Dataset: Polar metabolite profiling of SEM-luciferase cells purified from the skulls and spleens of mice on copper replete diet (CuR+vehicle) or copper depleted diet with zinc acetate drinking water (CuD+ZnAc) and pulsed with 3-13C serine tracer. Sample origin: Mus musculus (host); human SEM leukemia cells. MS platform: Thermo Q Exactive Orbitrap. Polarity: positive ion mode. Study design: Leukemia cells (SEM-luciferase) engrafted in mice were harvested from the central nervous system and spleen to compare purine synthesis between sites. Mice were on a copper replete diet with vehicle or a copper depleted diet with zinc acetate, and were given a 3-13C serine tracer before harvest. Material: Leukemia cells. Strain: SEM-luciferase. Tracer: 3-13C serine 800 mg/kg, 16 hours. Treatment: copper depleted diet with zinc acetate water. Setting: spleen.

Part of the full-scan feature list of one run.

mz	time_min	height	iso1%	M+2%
210.183	7.01	1.0e5	-	-
184.132	7.01	9.6e4	-	-
192.057	7.03	2.8e5	-	-
406.110	7.03	1.1e5	-	-
174.127	7.05	1.6e5	-	-
266.165	7.05	1.2e5	-	-
133.079	7.05	1.0e5	-	-
192.061	7.07	1.7e5	-	-
282.123	7.07	1.2e5	-	-
172.060	7.07	1.1e5	-	-
432.363	7.07	1.0e5	-	-
283.069	7.07	9.4e4	-	-
288.218	7.11	1.1e5	-	-
329.952	7.13	1.2e5	-	-
337.315	7.15	9.2e4	-	-
260.178	7.16	1.2e5	-	-
327.973	7.18	4.7e5	-	-
723.480	7.18	2.7e5	-	-
382.323	7.18	1.7e5	-	-
312.982	7.18	1.3e5	-	-
289.239	7.18	1.2e5	-	-
163.148	7.18	1.0e5	-	-
289.037	7.18	1.0e5	-	-
291.002	7.20	4.2e5	-	-
334.965	7.20	4.0e5	-	-
366.281	7.20	1.6e5	-	-
203.061	7.20	1.1e5	-	-
332.969	7.22	4.2e5	-	-
259.043	7.22	2.8e5	-	-
336.964	7.22	2.4e5	-	-
334.019	7.22	1.8e5	-	-
234.144	7.22	1.3e5	-	-
106.086	7.22	1.2e5	-	-
324.276	7.22	1.1e5	-	-
191.163	7.22	1.0e5	-	-
326.975	7.24	2.0e5	-	-
256.169	7.24	1.4e5	-	-
350.289	7.24	1.3e5	-	-
170.080	7.24	1.1e5	-	-
123.080	7.24	1.1e5	-	-
